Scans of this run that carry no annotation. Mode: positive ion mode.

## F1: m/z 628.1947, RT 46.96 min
mass,Int.
57.071,30
71.086,46
78.968,10
91.058,24
102.985,100
104.981,25
122.957,15
223.063,12
225.044,10
226.950,21
227.953,11
228.945,78
274.952,23
285.009,14
299.061,17
355.071,8
371.099,8
387.076,16

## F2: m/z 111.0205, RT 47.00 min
mass,Int.
55.055,2
75.913,2
78.995,6
87.005,5
88.005,38
97.010,100
106.015,25
111.021,10

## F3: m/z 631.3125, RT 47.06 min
mass,Int.
83.011,11
137.057,2
151.073,2
151.110,2
165.089,4
179.104,7
194.128,11
209.115,7
225.092,21
240.116,2
243.103,1
284.105,3
285.113,6
339.160,3
367.191,5
396.238,1
519.189,3
631.312,100

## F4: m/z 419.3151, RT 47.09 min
mass,Int.
57.071,51
68.912,5
71.086,77
85.102,48
92.011,9
142.150,6
149.023,100
345.805,5
409.942,7

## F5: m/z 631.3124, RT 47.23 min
mass,Int.
83.011,15
92.011,2
137.058,3
151.073,1
151.110,3
165.089,5
179.104,8
194.128,13
209.115,7
225.092,26
226.119,2
240.116,4
284.104,2
285.113,8
339.160,2
367.191,6
519.190,3
631.312,100

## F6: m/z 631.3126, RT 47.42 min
mass,Int.
83.011,11
92.012,3
151.073,4
151.110,4
165.088,3
172.989,2
179.105,7
194.128,15
209.115,7
225.092,29
240.116,3
243.104,2
285.114,7
339.160,3
367.189,7
490.790,2
519.186,5
631.312,100

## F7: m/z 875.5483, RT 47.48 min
mass,Int.
61.943,4
109.003,7
206.248,6
268.928,6
317.086,11
371.042,7
402.357,7
429.210,100
469.331,46
683.406,7

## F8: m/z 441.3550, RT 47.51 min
mass,Int.
92.010,10
437.674,6
441.355,100

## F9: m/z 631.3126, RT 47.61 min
mass,Int.
75.913,3
83.011,14
92.010,4
137.057,4
148.812,2
165.088,8
179.105,6
193.120,3
194.128,15
209.115,11
225.091,35
240.117,4
284.105,3
285.114,9
288.229,2
367.192,7
519.186,5
631.312,100

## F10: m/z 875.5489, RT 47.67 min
mass,Int.
317.085,18
429.210,100
469.329,46

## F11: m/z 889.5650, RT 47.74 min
mass,Int.
66.086,5
75.974,5
156.808,7
269.301,7
317.086,12
405.808,6
416.906,7
429.210,100
444.253,8
449.749,7
483.344,45
545.983,7

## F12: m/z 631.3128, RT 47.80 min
mass,Int.
53.052,4
83.011,15
151.960,5
165.088,6
179.105,12
194.128,16
209.114,10
225.092,36
285.113,9
314.036,5
328.788,6
367.189,7
418.755,6
493.014,6
519.184,7
564.388,6
595.699,7
631.311,100

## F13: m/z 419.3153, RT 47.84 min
mass,Int.
57.071,58
71.086,100
75.915,9
85.102,47
149.023,83
170.791,8
170.854,7
251.770,7

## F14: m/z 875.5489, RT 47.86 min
mass,Int.
75.913,3
79.879,3
92.013,6
193.988,3
286.358,3
317.085,15
429.210,100
469.329,48
546.961,3
626.006,3

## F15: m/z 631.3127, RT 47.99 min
mass,Int.
51.895,3
83.011,14
100.107,4
179.105,6
194.128,8
209.115,7
225.092,25
243.179,4
279.332,5
285.114,12
367.193,6
519.194,5
631.312,100

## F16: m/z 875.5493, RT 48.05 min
mass,Int.
87.965,5
92.012,9
94.127,5
131.972,5
153.085,5
165.906,6
170.858,5
192.029,6
225.782,5
317.085,23
339.008,5
429.210,100
469.328,51

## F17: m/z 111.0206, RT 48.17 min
mass,Int.
78.995,9
83.071,3
87.005,4
88.005,39
97.010,100
106.015,23
111.021,14

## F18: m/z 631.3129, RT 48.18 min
mass,Int.
65.966,4
68.961,4
77.999,4
83.011,11
92.012,7
151.110,4
170.849,5
194.128,7
205.137,4
225.092,17
367.190,5
413.422,6
631.314,100

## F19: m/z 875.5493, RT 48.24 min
mass,Int.
70.038,5
92.011,5
230.787,5
317.085,15
413.951,5
429.210,100
469.331,42
522.561,6

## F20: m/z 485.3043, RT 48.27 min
mass,Int.
53.931,50
75.915,46
81.879,40
92.008,44
92.013,100
170.848,49

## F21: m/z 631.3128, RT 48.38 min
mass,Int.
75.908,5
75.912,7
81.938,6
83.011,13
194.128,18
225.092,27
246.049,7
285.113,9
296.778,6
309.173,6
418.666,7
547.404,9
631.314,100

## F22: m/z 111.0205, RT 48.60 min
mass,Int.
78.995,12
79.000,6
88.005,38
97.010,100
106.015,18
111.021,16

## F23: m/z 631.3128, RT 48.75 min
mass,Int.
77.058,5
83.011,9
92.010,7
125.065,4
170.924,5
194.128,16
225.092,17
631.313,100

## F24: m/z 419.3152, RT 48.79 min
mass,Int.
57.071,57
71.086,88
75.948,6
85.102,48
89.018,5
134.162,6
149.023,100
218.944,6
258.899,6
278.774,6

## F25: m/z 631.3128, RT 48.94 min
mass,Int.
83.011,14
84.957,7
92.011,21
194.128,11
225.093,26
254.203,8
455.433,7
631.312,100

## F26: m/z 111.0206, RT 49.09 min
mass,Int.
78.995,8
78.999,3
87.004,2
88.005,43
97.010,100
106.015,25
111.021,10

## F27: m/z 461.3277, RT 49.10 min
mass,Int.
53.003,4
57.071,100
71.086,79
83.086,2
85.102,80
99.117,5
138.821,3
149.023,96
167.034,6
307.189,3

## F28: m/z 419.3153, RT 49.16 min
mass,Int.
57.071,49
71.086,100
85.102,45
92.010,7
149.023,96
203.871,8

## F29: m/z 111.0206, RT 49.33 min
mass,Int.
50.002,2
75.914,3
78.995,7
79.000,5
88.005,42
97.010,100
106.015,20
111.021,17

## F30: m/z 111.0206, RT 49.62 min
mass,Int.
78.995,9
79.000,4
88.005,47
97.010,100
106.015,22
111.021,11

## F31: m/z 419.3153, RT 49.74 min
mass,Int.
52.965,6
53.979,5
55.973,6
57.071,57
71.086,97
75.948,7
85.102,51
92.013,7
149.023,100

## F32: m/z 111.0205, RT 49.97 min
mass,Int.
62.039,2
70.085,2
78.995,9
78.999,2
88.005,48
97.010,100
100.957,3
106.015,21
111.021,11

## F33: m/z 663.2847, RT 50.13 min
mass,Int.
83.011,13
114.983,8
179.104,9
223.157,6
225.091,36
226.100,11
342.284,7
446.883,7
461.179,17
518.779,6
644.500,6
663.284,100

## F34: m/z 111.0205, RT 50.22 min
mass,Int.
58.915,2
78.995,9
79.000,4
88.005,46
97.010,100
106.015,23
111.021,9

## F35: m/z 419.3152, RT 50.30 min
mass,Int.
57.071,61
69.071,4
71.086,93
74.049,3
75.914,3
85.102,45
92.012,4
149.023,100
161.176,3
162.080,3
167.034,7
170.847,3

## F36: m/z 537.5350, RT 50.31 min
mass,Int.
61.077,2
70.036,2
71.086,2
92.011,3
196.104,2
281.295,21
282.279,100
299.305,12
480.162,2
537.535,21

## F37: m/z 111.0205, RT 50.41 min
mass,Int.
68.987,2
75.914,2
78.995,7
79.000,3
88.005,38
92.012,3
97.010,100
106.015,16
111.021,12

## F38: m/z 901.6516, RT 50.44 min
mass,Int.
64.993,4
92.010,7
222.027,5
258.154,5
321.099,5
441.298,17
455.313,98
469.327,100
483.342,15
732.932,5
775.336,6
779.619,6

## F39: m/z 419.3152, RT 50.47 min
mass,Int.
53.003,3
57.071,61
71.086,100
75.933,2
85.102,38
127.148,2
149.023,99
167.034,5
170.847,2
293.175,4

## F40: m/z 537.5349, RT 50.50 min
mass,Int.
170.843,2
281.294,18
282.279,100
282.311,3
299.307,9
537.534,16

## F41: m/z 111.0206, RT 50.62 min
mass,Int.
75.911,3
78.995,6
82.054,2
88.005,30
97.010,100
106.015,20
111.021,12

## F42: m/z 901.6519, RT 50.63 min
mass,Int.
78.949,5
92.009,7
177.960,6
280.051,6
329.170,7
377.214,7
389.683,5
441.296,32
455.313,93
469.329,100
483.345,38
609.103,7

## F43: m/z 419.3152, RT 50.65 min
mass,Int.
53.003,3
57.071,61
71.086,100
85.102,43
92.012,3
127.148,4
149.023,91
167.034,4
293.173,2

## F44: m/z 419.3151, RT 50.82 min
mass,Int.
53.003,3
57.071,59
71.086,100
85.102,50
127.148,4
149.023,76
167.034,3

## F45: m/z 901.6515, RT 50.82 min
mass,Int.
75.912,5
90.870,5
92.014,7
125.099,5
359.915,5
441.296,44
455.313,93
469.329,100
469.428,6
483.345,55
683.397,7
703.214,6
763.435,5

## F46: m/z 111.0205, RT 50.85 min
mass,Int.
78.995,7
80.110,2
88.005,33
97.010,100
106.015,19
111.021,11

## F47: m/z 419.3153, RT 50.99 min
mass,Int.
53.003,3
57.071,60
71.086,100
85.102,50
127.148,4
149.023,73
167.034,3

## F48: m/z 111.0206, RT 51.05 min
mass,Int.
57.936,2
78.995,5
78.999,4
88.005,29
97.010,100
106.015,21
111.021,10

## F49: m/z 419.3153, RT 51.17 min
mass,Int.
53.003,3
57.071,63
71.086,100
85.102,49
127.148,3
149.023,75
167.033,3

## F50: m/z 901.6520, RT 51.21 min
mass,Int.
75.910,6
92.009,6
158.060,5
219.278,5
278.146,6
441.298,63
455.313,100
469.329,96
483.344,55
602.232,6
671.124,6
878.156,6

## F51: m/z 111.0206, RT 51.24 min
mass,Int.
57.026,2
78.995,6
78.999,4
88.005,38
92.009,6
92.014,4
97.010,100
106.015,23
111.021,12

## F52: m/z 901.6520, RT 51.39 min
mass,Int.
74.919,5
132.915,5
329.172,6
355.405,6
435.825,6
441.297,35
455.313,100
469.329,95
483.344,55
683.359,8
826.894,7

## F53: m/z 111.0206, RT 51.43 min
mass,Int.
78.995,7
87.011,2
88.005,39
97.010,100
106.015,19
111.021,12

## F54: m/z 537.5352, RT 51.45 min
mass,Int.
67.016,4
67.044,4
75.911,4
281.295,28
282.279,100
299.305,14
360.262,5
388.928,5
537.536,19

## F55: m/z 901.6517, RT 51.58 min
mass,Int.
62.942,4
64.004,4
80.047,5
92.010,8
127.921,6
130.931,5
199.948,5
326.155,5
343.084,6
432.297,5
441.298,52
455.313,96
469.329,100
483.344,47
497.236,6
517.077,7
767.656,7
803.935,7

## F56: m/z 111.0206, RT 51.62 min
mass,Int.
57.936,2
78.995,6
88.005,42
97.010,100
106.015,21
111.021,9

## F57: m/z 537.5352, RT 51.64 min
mass,Int.
68.968,6
109.951,6
157.140,6
281.297,19
282.279,100
299.306,8
500.112,6
537.534,30

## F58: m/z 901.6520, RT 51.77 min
mass,Int.
81.899,4
92.009,5
92.014,4
213.946,4
441.298,23
455.313,94
469.328,100
483.344,33
565.079,5

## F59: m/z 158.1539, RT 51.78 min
mass,Int.
57.071,21
102.092,19
158.154,100

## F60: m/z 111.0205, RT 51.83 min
mass,Int.
78.995,6
78.999,2
88.005,38
92.010,2
97.010,100
106.015,22
111.021,10

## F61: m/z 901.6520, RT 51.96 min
mass,Int.
75.910,5
92.011,7
114.945,4
187.864,4
244.124,4
329.170,6
352.908,4
390.831,4
441.296,19
455.313,97
469.329,100
483.345,24
605.945,4

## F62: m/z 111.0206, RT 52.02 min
mass,Int.
78.995,6
78.999,2
88.005,32
97.010,100
106.015,20
111.021,6

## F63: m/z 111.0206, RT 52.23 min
mass,Int.
69.071,2
78.995,6
78.999,4
88.005,42
97.010,100
106.015,23
111.021,14

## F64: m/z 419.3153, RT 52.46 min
mass,Int.
53.003,4
57.071,45
71.086,73
85.102,38
127.148,4
149.023,100
167.035,3

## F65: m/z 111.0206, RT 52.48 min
mass,Int.
78.995,6
79.000,3
88.005,36
97.010,100
106.015,16
111.021,8

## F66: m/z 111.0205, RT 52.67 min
mass,Int.
67.089,2
69.015,2
78.995,8
88.005,37
97.010,100
106.015,26
111.021,13

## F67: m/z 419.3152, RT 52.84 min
mass,Int.
53.003,3
57.071,46
71.086,55
85.102,34
127.147,2
149.023,100
328.827,2

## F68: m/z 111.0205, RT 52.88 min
mass,Int.
78.995,6
79.000,3
88.005,45
92.011,5
97.010,100
106.015,20
111.021,8

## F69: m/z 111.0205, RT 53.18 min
mass,Int.
78.995,6
88.005,43
97.010,100
106.015,19
111.021,8

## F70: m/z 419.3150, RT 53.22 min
mass,Int.
57.071,38
71.086,55
85.102,25
149.023,100
167.034,3
170.842,3
218.817,2
314.687,3

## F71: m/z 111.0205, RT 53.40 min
mass,Int.
57.936,3
78.995,4
88.005,39
92.009,2
97.010,100
106.015,23
111.021,6

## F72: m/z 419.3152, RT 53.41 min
mass,Int.
57.071,40
71.086,64
78.066,2
85.102,31
149.023,100
149.174,2
167.034,3

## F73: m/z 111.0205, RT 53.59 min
mass,Int.
75.907,2
78.995,8
81.975,2
88.005,44
92.011,3
97.010,100
106.015,23
111.021,9

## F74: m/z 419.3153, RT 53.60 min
mass,Int.
57.071,40
71.086,72
85.102,33
92.011,4
108.863,3
149.023,100
167.034,4
170.901,3
389.767,4
415.186,4

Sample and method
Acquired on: Q Exactive
Study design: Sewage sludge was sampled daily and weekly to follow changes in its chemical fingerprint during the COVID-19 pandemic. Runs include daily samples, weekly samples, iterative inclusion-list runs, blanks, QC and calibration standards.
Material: sewage sludge
Method: iterative inclusion list acquisition
Study: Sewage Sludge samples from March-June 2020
